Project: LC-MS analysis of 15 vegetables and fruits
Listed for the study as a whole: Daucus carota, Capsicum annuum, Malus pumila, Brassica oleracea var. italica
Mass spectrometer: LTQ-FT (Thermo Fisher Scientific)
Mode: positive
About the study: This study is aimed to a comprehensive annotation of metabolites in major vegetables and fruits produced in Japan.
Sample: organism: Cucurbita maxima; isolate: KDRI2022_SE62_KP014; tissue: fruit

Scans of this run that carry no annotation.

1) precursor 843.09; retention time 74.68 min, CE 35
mass & Abundance \\
245.29 & 368 \\
281.97 & 208 \\
381.09 & 208 \\
397.02 & 319 \\
409.27 & 378 \\
421.56 & 241 \\
657.33 & 568 \\
662.57 & 440 \\
670.93 & 426 \\
696.68 & 330 \\
752.69 & 308 \\
769.07 & 238 \\
798.33 & 299 \\
804.42 & 614 \\
805.18 & 400 \\
811.62 & 999 \\
823.87 & 382 \\
833.91 & 228 \\

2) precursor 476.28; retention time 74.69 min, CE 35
mass & Abundance \\
335.29 & 999 \\
415.26 & 46 \\
458.23 & 202 \\

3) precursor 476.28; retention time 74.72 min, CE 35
mass & Abundance \\
335.22 & 999 \\
458.18 & 501 \\

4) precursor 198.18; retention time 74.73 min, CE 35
mass & Abundance \\
68.95 & 360 \\
71.93 & 188 \\
78.90 & 218 \\
80.80 & 581 \\
82.90 & 999 \\
85.91 & 204 \\
92.94 & 544 \\
94.98 & 525 \\
96.98 & 808 \\
99.93 & 262 \\
106.91 & 603 \\
110.70 & 422 \\
113.92 & 371 \\
120.97 & 592 \\
124.95 & 265 \\
128.04 & 275 \\
163.02 & 201 \\
180.08 & 361 \\

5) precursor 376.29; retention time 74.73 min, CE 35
mass & Abundance \\
134.92 & 79 \\
225.06 & 89 \\
256.80 & 171 \\
259.12 & 91 \\
271.35 & 127 \\
280.36 & 86 \\
295.20 & 115 \\
308.58 & 78 \\
310.29 & 176 \\
327.32 & 126 \\
334.99 & 209 \\
341.21 & 599 \\
344.70 & 80 \\
355.40 & 70 \\
358.02 & 487 \\
359.15 & 999 \\
364.05 & 121 \\
368.26 & 102 \\

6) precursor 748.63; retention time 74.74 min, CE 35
mass & Abundance \\
265.25 & 280 \\
295.91 & 270 \\
437.19 & 413 \\
469.26 & 413 \\
530.20 & 719 \\
554.76 & 528 \\
596.84 & 269 \\
658.33 & 638 \\
672.30 & 932 \\
682.05 & 282 \\
689.58 & 523 \\
695.58 & 372 \\
703.26 & 746 \\
710.62 & 309 \\
712.34 & 520 \\
730.84 & 999 \\
731.44 & 488 \\
732.77 & 396 \\

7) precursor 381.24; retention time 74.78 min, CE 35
mass & Abundance \\
328.38 & 41 \\
335.25 & 45 \\
353.34 & 49 \\
363.26 & 999 \\
364.20 & 95 \\

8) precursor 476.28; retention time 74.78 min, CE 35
mass & Abundance \\
262.28 & 59 \\
335.27 & 165 \\
336.33 & 550 \\
459.19 & 999 \\

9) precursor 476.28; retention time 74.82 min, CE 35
mass & Abundance \\
335.22 & 145 \\
336.32 & 802 \\
416.26 & 114 \\
458.66 & 250 \\
459.32 & 999 \\

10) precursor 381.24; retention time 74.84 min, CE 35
mass & Abundance \\
323.25 & 85 \\
340.15 & 44 \\
345.18 & 67 \\
363.24 & 999 \\
364.28 & 42 \\

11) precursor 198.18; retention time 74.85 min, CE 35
mass & Abundance \\
68.91 & 465 \\
71.81 & 286 \\
78.76 & 291 \\
80.88 & 473 \\
82.95 & 969 \\
92.93 & 616 \\
94.98 & 473 \\
96.78 & 999 \\
99.95 & 320 \\
106.98 & 411 \\
110.79 & 472 \\
113.95 & 285 \\
120.91 & 552 \\
125.00 & 270 \\
128.09 & 291 \\
135.11 & 203 \\
163.08 & 194 \\
180.07 & 405 \\

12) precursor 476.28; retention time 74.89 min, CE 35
mass & Abundance \\
262.24 & 54 \\
335.22 & 114 \\
336.30 & 578 \\
416.10 & 75 \\
459.12 & 999 \\

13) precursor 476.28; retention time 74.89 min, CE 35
mass & Abundance \\
263.26 & 50 \\
335.22 & 128 \\
336.42 & 140 \\
337.23 & 645 \\
417.25 & 77 \\
458.07 & 58 \\
459.26 & 84 \\
460.25 & 999 \\

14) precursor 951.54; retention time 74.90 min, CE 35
mass & Abundance \\
304.36 & 42 \\
439.18 & 62 \\
476.15 & 999 \\
508.25 & 89 \\
727.31 & 74 \\
803.25 & 129 \\
831.73 & 51 \\
913.39 & 57 \\
933.24 & 72 \\

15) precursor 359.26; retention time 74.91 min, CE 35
mass & Abundance \\
244.99 & 45 \\
247.14 & 49 \\
251.19 & 155 \\
265.30 & 74 \\
323.25 & 87 \\
341.19 & 999 \\

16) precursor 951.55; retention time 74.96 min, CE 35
mass & Abundance \\
335.37 & 116 \\
458.43 & 144 \\
476.10 & 999 \\
705.39 & 45 \\
822.60 & 40 \\
902.63 & 58 \\
903.32 & 40 \\
933.02 & 103 \\

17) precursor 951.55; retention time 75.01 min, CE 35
mass & Abundance \\
335.32 & 147 \\
458.23 & 144 \\
476.24 & 999 \\
643.21 & 41 \\
890.08 & 71 \\

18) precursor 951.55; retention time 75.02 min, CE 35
mass & Abundance \\
335.30 & 212 \\
402.34 & 49 \\
476.26 & 999 \\
477.26 & 546 \\
637.68 & 54 \\
714.94 & 151 \\
728.64 & 44 \\
754.10 & 100 \\
908.34 & 71 \\
909.68 & 159 \\
933.42 & 156 \\

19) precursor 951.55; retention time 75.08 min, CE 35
mass & Abundance \\
335.24 & 179 \\
336.17 & 174 \\
415.23 & 41 \\
458.25 & 50 \\
459.08 & 55 \\
476.13 & 949 \\
477.15 & 999 \\
549.64 & 107 \\
677.48 & 86 \\
695.38 & 64 \\
831.48 & 142 \\
887.13 & 141 \\
891.55 & 141 \\
935.25 & 88 \\

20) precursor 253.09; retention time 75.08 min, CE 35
mass & Abundance \\
128.90 & 61 \\
129.93 & 122 \\
150.88 & 908 \\
151.91 & 999 \\
152.91 & 110 \\
179.97 & 56 \\
183.06 & 64 \\
185.96 & 77 \\
195.17 & 51 \\
196.95 & 68 \\
197.92 & 241 \\
206.02 & 58 \\
212.18 & 85 \\
226.13 & 213 \\
236.15 & 389 \\
238.26 & 79 \\
239.17 & 314 \\
253.37 & 220 \\

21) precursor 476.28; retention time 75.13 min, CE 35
mass & Abundance \\
261.24 & 54 \\
335.27 & 771 \\
415.24 & 91 \\
458.17 & 999 \\

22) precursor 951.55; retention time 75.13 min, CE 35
mass & Abundance \\
335.46 & 47 \\
353.29 & 168 \\
458.39 & 72 \\
459.37 & 66 \\
476.07 & 999 \\
477.21 & 711 \\
520.29 & 57 \\
587.45 & 52 \\
643.37 & 81 \\
890.81 & 104 \\
934.09 & 63 \\

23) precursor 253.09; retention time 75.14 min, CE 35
mass & Abundance \\
102.96 & 70 \\
123.97 & 60 \\
128.79 & 96 \\
150.97 & 999 \\
151.98 & 999 \\
152.92 & 59 \\
175.99 & 64 \\
180.05 & 66 \\
185.99 & 137 \\
197.81 & 79 \\
205.94 & 49 \\
208.05 & 92 \\
225.13 & 73 \\
226.07 & 155 \\
236.00 & 278 \\
239.07 & 234 \\
240.03 & 105 \\
253.12 & 109 \\

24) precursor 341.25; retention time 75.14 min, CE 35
mass & Abundance \\
307.25 & 41 \\
325.20 & 999 \\

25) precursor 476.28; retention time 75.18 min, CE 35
mass & Abundance \\
335.26 & 742 \\
415.21 & 82 \\
458.15 & 999 \\

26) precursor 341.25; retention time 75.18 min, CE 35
mass & Abundance \\
325.21 & 999 \\

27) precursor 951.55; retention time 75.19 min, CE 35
mass & Abundance \\
265.37 & 140 \\
335.13 & 97 \\
405.37 & 55 \\
457.96 & 98 \\
476.18 & 999 \\
477.14 & 439 \\
478.17 & 119 \\
527.38 & 87 \\
643.28 & 134 \\
655.37 & 66 \\
659.13 & 107 \\
713.67 & 184 \\
761.06 & 145 \\
794.55 & 273 \\
824.16 & 236 \\
851.18 & 441 \\
892.06 & 135 \\
934.90 & 125 \\

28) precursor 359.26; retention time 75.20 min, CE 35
mass & Abundance \\
251.14 & 128 \\
265.30 & 71 \\
323.28 & 98 \\
341.26 & 999 \\
350.16 & 42 \\

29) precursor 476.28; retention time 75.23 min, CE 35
mass & Abundance \\
261.22 & 47 \\
335.26 & 766 \\
415.22 & 107 \\
458.19 & 999 \\

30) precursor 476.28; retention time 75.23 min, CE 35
mass & Abundance \\
262.29 & 55 \\
335.36 & 490 \\
336.26 & 662 \\
415.23 & 54 \\
416.20 & 80 \\
458.22 & 420 \\
459.19 & 999 \\
